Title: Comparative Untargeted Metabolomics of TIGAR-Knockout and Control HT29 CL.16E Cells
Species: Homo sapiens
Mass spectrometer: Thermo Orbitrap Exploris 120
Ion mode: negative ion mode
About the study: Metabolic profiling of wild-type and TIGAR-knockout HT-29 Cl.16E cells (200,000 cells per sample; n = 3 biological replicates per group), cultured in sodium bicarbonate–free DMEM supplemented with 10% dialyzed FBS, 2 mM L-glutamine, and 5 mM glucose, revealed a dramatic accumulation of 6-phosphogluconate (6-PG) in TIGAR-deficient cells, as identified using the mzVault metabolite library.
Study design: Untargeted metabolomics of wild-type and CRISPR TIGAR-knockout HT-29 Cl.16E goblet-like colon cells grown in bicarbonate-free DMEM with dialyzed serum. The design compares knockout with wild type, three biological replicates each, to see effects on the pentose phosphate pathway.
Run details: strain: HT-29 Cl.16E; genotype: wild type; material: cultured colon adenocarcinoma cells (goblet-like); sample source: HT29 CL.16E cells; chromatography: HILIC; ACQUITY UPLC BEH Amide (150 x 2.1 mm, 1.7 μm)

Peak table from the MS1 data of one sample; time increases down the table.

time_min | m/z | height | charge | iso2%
3.89 | 110.025 | 1.0e6 | - | -
3.89 | 185.057 | 5.0e5 | - | -
3.89 | 226.055 | 4.7e5 | - | -
3.90 | 162.958 | 6.4e6 | - | -
3.90 | 76.970 | 5.9e6 | - | -
3.90 | 183.967 | 1.9e6 | 1 | 40
3.90 | 87.009 | 1.4e6 | - | -
3.90 | 72.993 | 1.1e6 | - | -
3.91 | 115.004 | 5.6e5 | - | -
3.91 | 84.045 | 5.1e5 | - | -
3.91 | 76.970 | 5.7e6 | - | -
3.91 | 164.955 | 2.0e6 | - | -
3.91 | 158.009 | 1.1e6 | - | -
3.91 | 305.033 | 8.2e5 | - | -
3.91 | 165.040 | 7.7e5 | - | -
3.91 | 196.994 | 5.2e5 | - | -
3.91 | 114.020 | 4.8e5 | - | -
3.92 | 72.993 | 1.1e6 | - | -
3.92 | 316.061 | 6.4e5 | - | -
3.93 | 112.961 | 2.2e6 | - | -
3.93 | 172.958 | 8.8e5 | - | -
3.93 | 98.025 | 8.2e5 | - | -
3.93 | 114.958 | 7.6e5 | - | -
3.93 | 116.035 | 5.8e5 | - | -
3.94 | 327.027 | 1.1e6 | - | -
3.94 | 515.102 | 9.6e5 | - | -
3.95 | 119.017 | 5.2e6 | - | -
3.95 | 164.955 | 2.1e6 | - | -
3.95 | 116.929 | 8.7e5 | - | -
3.95 | 157.051 | 6.8e5 | - | -
3.95 | 76.970 | 6.3e6 | - | -
3.95 | 306.040 | 2.1e6 | - | -
3.95 | 245.043 | 1.5e6 | - | -
3.95 | 112.961 | 2.0e6 | - | -
3.95 | 230.013 | 4.8e5 | - | -
3.96 | 128.035 | 2.3e6 | - | -
3.96 | 218.103 | 7.1e5 | - | -
3.97 | 228.028 | 2.2e6 | 1 | -
3.97 | 181.006 | 1.2e6 | - | -
3.97 | 154.947 | 9.8e5 | - | -
3.98 | 268.130 | 6.2e5 | - | -
3.98 | 239.059 | 1.3e6 | - | -
3.98 | 289.061 | 5.9e5 | - | -
3.98 | 345.059 | 5.4e5 | - | -
3.98 | 155.083 | 5.2e5 | - | -
3.99 | 292.061 | 1.4e6 | - | -
3.99 | 267.074 | 1.1e6 | - | -
3.99 | 160.007 | 7.1e5 | - | -
3.99 | 507.086 | 6.5e5 | 1 | -
4.00 | 305.034 | 8.9e5 | - | -
4.00 | 332.092 | 7.7e5 | - | -
4.00 | 227.067 | 6.0e6 | - | -
4.00 | 213.017 | 7.0e5 | - | -
4.00 | 99.009 | 7.6e5 | - | -
4.01 | 147.045 | 2.0e6 | - | -
4.01 | 256.155 | 6.7e5 | 1 | -
4.02 | 287.034 | 6.3e6 | 1 | -
4.02 | 149.046 | 9.2e5 | - | -
4.02 | 260.047 | 8.4e5 | - | -
4.02 | 228.071 | 6.0e5 | - | -
4.02 | 98.025 | 5.4e5 | - | -
4.02 | 521.102 | 4.0e6 | - | -
4.02 | 211.001 | 3.2e6 | 1 | -
4.02 | 259.039 | 2.8e6 | - | -
4.02 | 112.961 | 2.4e6 | - | -
4.02 | 183.077 | 1.1e6 | - | -
4.02 | 306.043 | 9.2e5 | - | -
4.03 | 76.970 | 5.8e6 | - | -
4.03 | 286.978 | 8.0e5 | - | -
4.03 | 202.079 | 2.5e6 | - | -
4.03 | 125.007 | 9.9e5 | - | -
4.03 | 126.012 | 7.5e5 | - | -
4.04 | 119.017 | 4.5e6 | - | -
4.04 | 417.075 | 9.5e5 | - | -
4.04 | 131.035 | 5.6e5 | - | -
4.04 | 119.017 | 3.1e6 | - | -
4.04 | 771.063 | 9.9e5 | - | -
4.05 | 162.958 | 5.3e6 | - | -
4.05 | 79.957 | 4.3e6 | - | -
4.05 | 125.011 | 3.5e6 | - | -
4.05 | 521.033 | 1.7e6 | - | -
4.05 | 225.052 | 2.2e6 | - | -
4.05 | 241.012 | 1.2e6 | - | -
4.05 | 376.032 | 9.6e5 | - | -
4.05 | 896.077 | 7.5e5 | - | -
4.06 | 271.004 | 5.3e6 | - | -
4.06 | 244.083 | 4.4e6 | 1 | -
4.06 | 202.079 | 3.0e6 | - | -
4.06 | 381.108 | 2.3e6 | 1 | -
4.06 | 626.061 | 1.5e6 | - | -
4.06 | 646.048 | 8.9e5 | - | -
4.07 | 874.095 | 5.2e6 | 1 | 31
4.07 | 202.079 | 2.9e6 | 1 | -
4.07 | 273.000 | 5.3e5 | - | -
4.07 | 79.957 | 3.9e6 | - | -
4.07 | 999.110 | 2.3e6 | 1 | 39
4.07 | 125.007 | 1.8e6 | - | -
4.07 | 154.051 | 1.0e6 | 1 | -
4.07 | 389.112 | 5.0e5 | - | -
4.08 | 624.066 | 6.1e6 | 1 | -
4.08 | 119.017 | 5.1e6 | - | -
4.08 | 202.079 | 2.6e6 | 1 | -
4.08 | 396.018 | 6.0e5 | - | -
4.09 | 434.097 | 1.1e6 | 1 | -
4.09 | 125.004 | 1.0e6 | - | -
4.09 | 487.142 | 5.4e5 | - | -
4.09 | 119.976 | 6.1e5 | - | -
4.09 | 80.965 | 5.6e5 | - | -
4.10 | 290.045 | 6.6e5 | - | -
4.10 | 76.970 | 5.8e6 | - | -
4.10 | 164.000 | 4.9e5 | - | -
4.11 | 112.961 | 2.0e6 | - | -
4.11 | 173.082 | 5.0e5 | - | -
4.12 | 522.105 | 7.0e5 | 1 | -
4.12 | 298.070 | 6.1e6 | 1 | -
4.12 | 325.089 | 2.8e6 | 1 | -
4.12 | 164.955 | 2.0e6 | - | -
4.12 | 212.068 | 1.3e6 | - | -
4.12 | 418.000 | 5.4e5 | - | -
4.13 | 460.142 | 5.1e5 | 1 | -
4.13 | 262.093 | 2.8e6 | 1 | -
4.14 | 163.025 | 9.0e5 | - | -
4.14 | 146.046 | 5.7e5 | - | -
4.14 | 76.970 | 6.4e6 | - | -
4.14 | 300.067 | 2.1e6 | - | -
4.14 | 101.061 | 4.0e6 | 1 | -
4.14 | 129.019 | 6.7e5 | - | -
4.15 | 146.046 | 9.1e5 | - | -
4.15 | 213.017 | 4.9e6 | 1 | -
4.15 | 514.673 | 1.8e6 | 2 | -
4.16 | 231.028 | 1.5e6 | - | -
4.16 | 316.097 | 1.5e6 | - | -
4.16 | 316.061 | 8.1e5 | - | -
4.16 | 200.056 | 6.2e5 | - | -
4.17 | 516.183 | 6.0e5 | 2 | -
4.17 | 380.131 | 5.6e5 | - | -
4.17 | 296.074 | 1.1e6 | - | -
4.17 | 242.078 | 6.6e5 | - | -
4.18 | 501.665 | 2.3e6 | 2 | -
4.18 | 240.018 | 1.5e6 | - | -
4.18 | 115.051 | 6.7e5 | - | -
4.18 | 218.103 | 6.0e5 | - | -
4.18 | 321.040 | 2.4e6 | 1 | 5
4.18 | 164.955 | 2.3e6 | - | -
4.18 | 273.073 | 7.5e5 | - | -
4.18 | 1004.337 | 7.0e5 | 1 | -
4.18 | 112.052 | 1.3e6 | - | -
4.18 | 125.036 | 6.4e5 | - | -
4.19 | 479.128 | 2.0e6 | 1 | -
4.19 | 74.025 | 5.6e5 | - | -
4.19 | 392.039 | 5.5e5 | - | -
4.19 | 302.045 | 2.9e6 | 1 | 5
4.19 | 303.029 | 2.2e6 | - | -
4.19 | 286.050 | 1.8e6 | 1 | -
4.19 | 252.063 | 1.8e6 | 1 | -
4.19 | 226.083 | 1.3e6 | 1 | -
4.19 | 270.073 | 1.1e6 | 1 | -
4.19 | 260.071 | 1.0e6 | - | -
4.19 | 500.657 | 7.6e5 | 2 | -
4.19 | 353.146 | 7.0e5 | 1 | -
4.19 | 152.996 | 5.3e5 | - | -
4.19 | 321.053 | 4.9e5 | - | -
4.20 | 112.961 | 2.2e6 | - | -
4.20 | 290.045 | 1.7e6 | 1 | -
4.20 | 376.081 | 1.7e6 | 1 | -
4.20 | 499.051 | 5.8e5 | - | -
4.20 | 74.025 | 4.8e5 | - | -
4.20 | 95.980 | 9.5e5 | - | -
4.20 | 249.022 | 8.7e5 | - | -
4.21 | 79.957 | 9.2e5 | - | -
4.21 | 521.033 | 5.0e5 | - | -
4.21 | 271.004 | 3.0e6 | 1 | 12
4.21 | 286.978 | 4.9e5 | - | -
4.22 | 119.017 | 5.6e6 | - | -
4.22 | 164.955 | 2.2e6 | - | -
4.22 | 194.997 | 1.1e6 | - | -
4.22 | 487.649 | 1.0e6 | 2 | -
4.22 | 241.012 | 8.5e5 | - | -
4.22 | 80.965 | 5.5e5 | - | -
4.23 | 134.895 | 1.1e6 | - | -
4.23 | 332.992 | 8.6e5 | - | -
4.23 | 408.114 | 5.4e5 | - | -
4.24 | 119.017 | 5.2e6 | - | -
4.24 | 292.011 | 7.3e5 | - | -
4.24 | 115.004 | 6.7e5 | - | -
4.24 | 152.986 | 6.5e5 | - | -
4.24 | 166.996 | 4.8e5 | - | -
4.24 | 515.102 | 8.0e5 | 1 | 12
4.25 | 71.014 | 1.7e6 | - | -
4.25 | 103.004 | 1.5e6 | - | -
4.25 | 175.025 | 9.2e5 | - | -
4.25 | 351.061 | 5.5e5 | - | -
4.26 | 194.906 | 1.1e6 | - | -
4.26 | 165.040 | 1.0e6 | - | -
4.27 | 164.955 | 2.1e6 | - | -
4.27 | 112.961 | 2.0e6 | - | -
4.27 | 154.947 | 1.1e6 | - | -
4.27 | 298.070 | 9.9e5 | 1 | 45
4.27 | 218.103 | 5.5e5 | - | -
4.28 | 99.045 | 6.1e5 | - | -
